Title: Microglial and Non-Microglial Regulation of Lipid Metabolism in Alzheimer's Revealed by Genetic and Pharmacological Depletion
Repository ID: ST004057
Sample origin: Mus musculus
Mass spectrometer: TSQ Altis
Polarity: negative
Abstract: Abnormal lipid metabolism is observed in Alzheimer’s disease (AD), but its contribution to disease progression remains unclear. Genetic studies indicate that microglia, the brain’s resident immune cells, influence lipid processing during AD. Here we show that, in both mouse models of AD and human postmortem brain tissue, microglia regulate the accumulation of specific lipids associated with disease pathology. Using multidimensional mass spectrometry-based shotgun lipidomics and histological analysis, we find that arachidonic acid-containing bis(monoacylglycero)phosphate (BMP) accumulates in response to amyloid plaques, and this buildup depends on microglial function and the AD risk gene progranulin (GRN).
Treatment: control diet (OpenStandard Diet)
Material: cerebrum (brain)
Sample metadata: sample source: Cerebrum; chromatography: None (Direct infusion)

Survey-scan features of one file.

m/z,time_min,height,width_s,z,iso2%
829.3,0.05,2.1e4,6,-,-
608.0,0.08,2.7e4,6,-,-
948.9,0.08,1.2e4,9,-,-
737.5,0.09,4.1e4,16,-,-
842.8,0.09,3.5e4,5,-,-
758.9,0.09,2.5e4,8,-,-
933.9,0.09,2.0e4,5,-,-
744.2,0.11,4.1e4,13,-,-
953.7,0.11,4.0e4,8,-,-
983.5,0.11,3.9e4,3,-,-
917.1,0.11,2.8e4,9,-,-
946.2,0.11,2.8e4,6,-,-
855.9,0.11,2.2e4,6,-,-
749.4,0.12,3.2e4,10,-,-
996.2,0.12,2.9e4,6,-,-
871.0,0.12,2.6e4,5,-,-
730.9,0.12,2.5e4,4,-,-
667.0,0.12,2.2e4,6,-,-
652.1,0.12,2.2e4,3,-,-
647.8,0.12,1.8e4,6,-,-
999.0,0.12,1.5e4,6,-,-
718.0,0.13,3.7e4,5,-,-
722.9,0.13,3.3e4,5,-,-
684.2,0.13,2.8e4,5,-,-
948.6,0.13,2.7e4,5,-,-
971.6,0.13,2.7e4,8,-,-
685.4,0.15,3.5e4,8,-,-
649.7,0.15,3.2e4,11,-,-
772.2,0.15,3.0e4,8,-,-
611.0,0.16,4.5e4,8,-,-
853.9,0.16,3.9e4,10,-,-
855.0,0.16,3.6e4,6,-,-
731.9,0.16,3.0e4,6,-,-
664.8,0.16,2.7e4,7,-,-
895.8,0.16,2.3e4,9,-,-
694.6,0.17,4.2e4,9,-,-
640.9,0.17,3.0e4,5,-,-
910.1,0.17,2.2e4,4,-,-
810.2,0.19,5.3e4,6,-,-
891.0,0.19,3.9e4,6,-,-
613.3,0.19,3.7e4,7,-,-
756.6,0.19,3.4e4,6,-,-
895.3,0.19,3.3e4,13,-,-
955.0,0.19,3.3e4,6,1,-
656.4,0.19,3.2e4,11,-,-
657.9,0.19,3.2e4,4,-,-
830.7,0.19,3.1e4,6,-,-
646.2,0.19,2.7e4,15,-,-
607.5,0.19,2.5e4,9,-,-
793.0,0.20,5.1e4,6,-,-
777.5,0.20,5.0e4,6,-,-
692.6,0.20,4.9e4,23,-,-
659.5,0.20,4.7e4,12,-,-
690.8,0.20,4.4e4,7,-,-
601.5,0.20,3.9e4,6,-,-
781.9,0.20,3.9e4,6,-,-
858.0,0.20,2.3e4,10,-,-
992.3,0.20,2.0e4,9,-,-
797.3,0.21,5.8e4,10,-,-
694.2,0.21,4.8e4,6,-,-
852.9,0.21,4.1e4,8,-,-
683.5,0.21,3.9e4,11,-,-
739.6,0.21,3.7e4,6,-,-
632.6,0.21,3.7e4,3,-,-
995.2,0.21,3.6e4,5,-,-
965.0,0.21,3.6e4,11,-,-
914.8,0.21,3.2e4,5,-,-
758.4,0.21,2.4e4,5,-,-
904.1,0.21,1.9e4,6,-,-
752.0,0.23,5.8e4,9,-,-
902.2,0.23,5.1e4,6,-,-
796.3,0.23,5.0e4,4,-,-
896.6,0.23,4.1e4,10,1,-
898.5,0.23,4.1e4,6,-,-
906.4,0.23,3.9e4,18,-,-
847.6,0.23,3.9e4,20,-,-
736.9,0.23,3.9e4,11,-,-
950.1,0.23,3.8e4,14,-,-
693.1,0.23,3.4e4,10,-,-
801.8,0.23,3.3e4,2,-,-
697.5,0.23,3.2e4,11,-,-
976.6,0.23,3.1e4,8,-,-
648.1,0.23,2.9e4,10,-,-
915.1,0.23,2.7e4,6,-,-
618.1,0.23,2.7e4,5,-,-
786.9,0.24,5.6e4,6,1,-
830.3,0.24,4.3e4,11,-,-
601.1,0.24,4.2e4,10,-,-
681.2,0.24,4.1e4,5,-,-
980.2,0.24,3.7e4,8,-,-
966.6,0.24,3.6e4,6,-,-
959.2,0.24,3.2e4,18,-,-
905.9,0.24,2.4e4,5,-,-
974.9,0.24,1.5e4,7,-,-
710.9,0.25,6.9e4,27,-,-
641.5,0.25,6.8e4,4,-,-
820.7,0.25,5.9e4,15,-,-
732.4,0.25,5.4e4,5,-,-
714.2,0.25,5.2e4,9,-,-
940.5,0.25,5.0e4,19,-,-
823.7,0.25,4.9e4,4,-,-
636.7,0.25,4.8e4,7,-,-
637.6,0.25,4.8e4,3,-,-
638.5,0.25,4.6e4,8,-,-
605.7,0.25,4.3e4,10,-,-
951.4,0.25,4.1e4,16,-,-
616.7,0.25,3.6e4,6,-,-
800.5,0.25,3.5e4,7,-,-
955.8,0.25,3.3e4,5,-,-
833.8,0.27,6.7e4,5,-,-
799.0,0.27,5.9e4,10,-,-
745.8,0.27,5.5e4,15,-,-
772.1,0.27,4.7e4,10,-,-
867.8,0.27,4.6e4,3,-,-
613.1,0.27,4.5e4,9,-,-
939.1,0.27,3.7e4,8,-,-
645.9,0.27,3.6e4,6,-,-
978.4,0.27,3.6e4,11,-,-
962.7,0.27,3.5e4,6,-,-
943.0,0.27,3.4e4,7,-,-
783.0,0.27,2.9e4,8,-,-
630.3,0.27,2.7e4,8,-,-
753.0,0.28,5.0e4,6,-,-
756.9,0.28,5.0e4,7,-,-
935.1,0.28,4.3e4,15,-,-
802.2,0.28,4.2e4,8,1,-
926.1,0.28,3.8e4,4,-,-
740.8,0.28,3.5e4,6,-,-
717.5,0.28,3.4e4,10,-,-
934.3,0.28,2.6e4,8,-,-
828.2,0.28,2.5e4,7,-,-
982.2,0.28,1.8e4,3,-,-
773.9,0.29,6.3e4,6,-,-
698.1,0.29,5.9e4,6,-,-
718.2,0.29,4.4e4,10,-,-
706.6,0.29,3.8e4,6,-,-
653.6,0.29,3.7e4,14,-,-
922.5,0.29,3.5e4,6,-,-
702.3,0.29,3.4e4,7,-,-
794.4,0.31,8.1e4,7,-,-
703.0,0.31,6.5e4,6,1,-
761.0,0.31,6.1e4,15,-,-
963.8,0.31,5.6e4,10,-,-
665.7,0.31,5.4e4,28,-,-
662.1,0.31,5.3e4,5,-,-
648.5,0.31,5.2e4,9,-,-
864.8,0.31,5.1e4,6,-,-
656.0,0.31,4.9e4,5,-,-
726.0,0.31,4.8e4,14,-,-
606.9,0.31,4.6e4,18,-,-
912.8,0.31,4.4e4,3,-,-
689.7,0.31,4.2e4,4,-,-
985.9,0.31,4.1e4,8,-,-
806.1,0.31,3.9e4,8,-,-
998.4,0.31,3.9e4,18,1,-
622.4,0.31,3.8e4,7,-,-
851.1,0.31,3.5e4,10,-,-
819.2,0.31,3.5e4,10,-,-
620.4,0.31,3.4e4,21,-,-
899.1,0.31,2.9e4,6,-,-
936.9,0.31,2.9e4,8,-,-
758.9,0.32,5.3e4,7,-,-
632.4,0.32,5.2e4,6,-,-
876.4,0.32,4.9e4,16,-,-
667.6,0.32,4.9e4,10,-,-
961.7,0.32,4.6e4,16,-,-
690.5,0.32,4.5e4,6,-,-
938.1,0.32,4.5e4,19,-,-
634.9,0.32,4.2e4,14,-,-
719.9,0.32,4.1e4,6,-,-
981.5,0.32,4.0e4,11,-,-
932.9,0.32,3.9e4,13,-,-
855.9,0.32,3.9e4,9,-,-
897.3,0.32,3.8e4,10,-,-
817.4,0.32,3.6e4,17,-,-
963.3,0.32,3.5e4,19,-,-
869.3,0.32,3.2e4,13,-,-
993.8,0.32,3.1e4,8,1,-
794.0,0.33,7.5e4,10,-,-
930.8,0.33,7.1e4,7,1,-
787.4,0.33,5.6e4,20,-,-
761.7,0.33,5.6e4,10,-,-
880.5,0.33,5.4e4,14,-,-
734.0,0.33,5.1e4,13,-,-
707.0,0.33,5.0e4,26,-,-
987.0,0.33,5.0e4,19,-,-
628.5,0.33,5.0e4,9,-,-
901.7,0.33,4.9e4,4,-,-
898.7,0.33,4.9e4,11,-,-
926.5,0.33,4.9e4,14,-,-
785.4,0.33,4.7e4,18,-,-
970.5,0.33,4.4e4,10,-,-
879.0,0.33,4.4e4,7,-,-
996.2,0.33,4.3e4,11,-,-
952.5,0.33,4.1e4,14,-,-
716.1,0.33,4.1e4,10,-,-
934.6,0.33,4.0e4,18,-,-
958.5,0.33,3.2e4,9,-,-
909.1,0.33,3.1e4,14,-,-
709.8,0.35,7.9e4,5,-,-
754.6,0.35,7.1e4,9,-,-
608.8,0.35,6.8e4,15,-,-
748.8,0.35,6.2e4,14,-,-
668.9,0.35,6.2e4,22,-,-
671.8,0.35,6.1e4,22,-,-
857.0,0.35,5.9e4,7,-,-
779.2,0.35,5.7e4,14,-,-
805.3,0.35,5.2e4,14,-,-
654.2,0.35,5.2e4,8,-,-
862.3,0.35,5.0e4,9,-,-
965.6,0.35,5.0e4,12,-,-
782.4,0.35,5.0e4,9,-,-
896.6,0.35,4.8e4,4,-,-
878.1,0.35,4.7e4,22,-,-
623.9,0.35,4.6e4,19,-,-
899.7,0.35,4.5e4,13,-,-
706.0,0.35,4.0e4,22,-,-
635.9,0.35,3.9e4,14,-,-
831.6,0.35,3.9e4,10,-,-
873.1,0.35,3.4e4,5,-,-
912.3,0.35,3.4e4,10,-,-
954.0,0.35,3.1e4,10,-,-
957.7,0.35,2.6e4,4,-,-
914.3,0.35,2.6e4,5,-,-
678.8,0.36,7.8e4,4,-,-
650.0,0.36,6.9e4,18,1,-
762.8,0.36,6.2e4,13,-,-
855.4,0.36,6.0e4,5,-,-
870.3,0.36,5.9e4,10,-,-
635.5,0.36,5.8e4,12,-,-
879.6,0.36,5.6e4,17,-,-
659.8,0.36,5.3e4,19,-,-
977.0,0.36,5.0e4,6,-,-
924.4,0.36,4.8e4,4,-,-
867.4,0.36,4.8e4,18,-,-
642.3,0.36,4.8e4,6,-,-
672.9,0.36,4.7e4,9,-,-
664.6,0.36,4.5e4,6,-,-
895.6,0.36,4.3e4,6,-,-
903.5,0.36,4.3e4,12,-,-
975.2,0.36,4.2e4,3,-,-
982.9,0.36,4.0e4,3,-,-
945.3,0.36,3.8e4,23,-,-
966.9,0.36,3.7e4,5,-,-
829.8,0.36,3.7e4,5,-,-
961.1,0.36,3.6e4,15,-,-
939.9,0.36,3.4e4,13,-,-
910.8,0.36,3.3e4,13,-,-
988.9,0.36,2.7e4,15,1,-
765.2,0.37,6.0e4,12,-,-
711.8,0.37,6.0e4,22,-,-
714.1,0.37,5.2e4,6,-,-
877.6,0.37,5.2e4,10,-,-
625.8,0.37,5.1e4,9,-,-
971.8,0.37,4.5e4,11,1,-
917.9,0.37,4.3e4,7,-,-
949.4,0.37,4.3e4,10,-,-
859.9,0.37,4.2e4,8,-,-
995.5,0.37,3.7e4,7,-,-
993.3,0.37,3.6e4,2,-,-
826.3,0.37,3.5e4,14,-,-
738.8,0.39,7.8e4,19,-,-
788.9,0.39,6.9e4,6,-,-
894.1,0.39,6.3e4,5,-,-
602.8,0.39,6.3e4,25,-,-
713.0,0.39,6.0e4,5,-,-
743.6,0.39,5.7e4,10,-,-
722.4,0.39,5.4e4,18,-,-
657.5,0.39,5.2e4,10,-,-
604.0,0.39,5.1e4,17,-,-
684.0,0.39,4.9e4,15,-,-
639.6,0.39,4.8e4,13,-,-
968.6,0.39,4.6e4,22,-,-
788.1,0.39,4.5e4,6,-,-
633.8,0.39,4.5e4,13,-,-
697.3,0.39,4.0e4,10,-,-
982.5,0.39,3.6e4,14,-,-
695.0,0.40,7.2e4,14,-,-
883.3,0.40,7.1e4,6,-,-
600.7,0.40,6.4e4,5,-,-
756.6,0.40,5.8e4,5,-,-
774.1,0.40,5.8e4,7,-,-
721.8,0.40,5.7e4,24,-,-
983.6,0.40,5.7e4,9,-,-
859.5,0.40,5.6e4,14,-,-
816.2,0.40,5.4e4,6,-,-
973.6,0.40,5.3e4,5,-,-
843.9,0.40,5.2e4,6,-,-
644.5,0.40,5.2e4,6,-,-
809.9,0.40,5.1e4,14,-,-
922.0,0.40,4.7e4,6,-,-
856.4,0.40,4.4e4,14,-,-
936.5,0.40,4.3e4,10,-,-
832.1,0.40,4.3e4,10,-,-
870.7,0.40,4.1e4,7,-,-
996.5,0.40,4.0e4,13,-,-
953.3,0.40,3.3e4,9,-,-
979.4,0.40,3.1e4,10,-,-
988.0,0.40,2.9e4,26,-,-
663.6,0.41,8.2e4,9,-,-
692.9,0.41,7.2e4,6,-,-
742.7,0.41,6.9e4,10,-,-
690.9,0.41,6.4e4,6,-,-
804.6,0.41,6.4e4,14,1,-
720.3,0.41,6.2e4,4,-,-
696.8,0.41,6.1e4,14,-,-
702.7,0.41,6.0e4,17,-,-
646.8,0.41,5.5e4,24,-,-
626.8,0.41,5.3e4,24,-,-
610.0,0.41,5.3e4,13,-,-
838.2,0.41,5.2e4,20,-,-
606.1,0.41,4.9e4,5,-,-
661.3,0.41,4.8e4,26,-,-
831.3,0.41,4.4e4,14,-,-
903.0,0.41,4.4e4,12,-,-
959.9,0.41,4.2e4,8,-,-
913.6,0.41,3.6e4,14,-,-
964.7,0.41,3.5e4,10,-,-
947.3,0.41,3.2e4,8,-,-
806.7,0.43,7.9e4,6,-,-
672.5,0.43,7.5e4,16,-,-
700.6,0.43,7.3e4,10,-,-
854.6,0.43,6.6e4,17,-,-
651.7,0.43,6.5e4,14,-,-
648.2,0.43,5.7e4,6,-,-
759.7,0.43,5.7e4,6,-,-
852.6,0.43,5.7e4,8,-,-
652.9,0.43,5.6e4,10,-,-
718.9,0.43,5.3e4,17,-,-
696.0,0.43,5.3e4,14,-,-
697.7,0.43,5.3e4,14,-,-
853.4,0.43,5.0e4,12,-,-
902.5,0.43,5.0e4,14,-,-
918.4,0.43,5.0e4,13,1,-
701.9,0.43,4.9e4,15,-,-
873.7,0.43,4.9e4,7,-,-
908.2,0.43,4.7e4,10,-,-
999.4,0.43,4.7e4,9,-,-
611.6,0.43,4.5e4,21,-,-
762.1,0.43,4.4e4,7,-,-
966.4,0.43,4.4e4,16,1,-
978.0,0.43,4.3e4,10,1,-
941.7,0.43,4.2e4,16,-,-
804.1,0.43,4.2e4,7,-,-
985.0,0.43,4.0e4,12,-,-
927.5,0.43,3.9e4,22,-,-
893.7,0.43,3.7e4,10,-,-
895.3,0.43,3.4e4,5,-,-
669.7,0.44,7.9e4,14,-,-
613.6,0.44,6.8e4,12,-,-
689.1,0.44,6.2e4,12,-,-
819.6,0.44,6.2e4,14,-,-
757.0,0.44,6.0e4,14,-,-
868.2,0.44,5.9e4,14,-,-
733.6,0.44,5.9e4,6,-,-
719.5,0.44,5.9e4,23,-,-
644.9,0.44,5.9e4,13,-,-
690.0,0.44,5.9e4,9,-,-
922.9,0.44,5.5e4,5,1,-
649.2,0.44,5.5e4,29,-,-
642.8,0.44,5.5e4,14,-,-
879.2,0.44,5.2e4,7,-,-
677.6,0.44,5.2e4,10,-,-
699.8,0.44,5.1e4,9,-,-
643.7,0.44,5.1e4,19,-,-
664.1,0.44,5.0e4,14,-,-
947.6,0.44,5.0e4,19,1,-
887.4,0.44,4.8e4,6,-,-
668.3,0.44,4.8e4,13,-,-
828.7,0.44,4.8e4,19,-,-
689.5,0.44,4.7e4,7,-,-
637.9,0.44,4.6e4,20,-,-
964.2,0.44,4.6e4,8,-,-
647.2,0.44,4.5e4,18,-,-
924.9,0.44,4.2e4,31,-,-
992.7,0.44,4.2e4,11,-,-
897.1,0.44,4.2e4,4,-,-
969.4,0.44,4.0e4,6,-,-
662.3,0.44,4.0e4,9,-,-
997.4,0.44,4.0e4,6,-,-
801.2,0.44,3.8e4,9,-,-
929.8,0.44,3.6e4,8,-,-
890.9,0.44,3.6e4,6,-,-
997.9,0.44,2.7e4,10,-,-
874.4,0.45,7.5e4,6,-,-
721.3,0.45,7.2e4,18,-,-
808.1,0.45,6.4e4,12,-,-
851.5,0.45,6.2e4,10,-,-
937.5,0.45,6.1e4,10,1,-
676.9,0.45,5.6e4,6,-,-
608.3,0.45,5.5e4,10,-,-
628.8,0.45,5.2e4,22,-,-
734.5,0.45,5.2e4,12,-,-
891.5,0.45,4.9e4,14,-,-
869.8,0.45,4.8e4,18,-,-
993.7,0.45,4.8e4,9,-,-
614.7,0.45,4.6e4,28,-,-
918.9,0.45,4.3e4,6,-,-
959.4,0.45,4.1e4,13,-,-
941.0,0.45,3.8e4,10,-,-
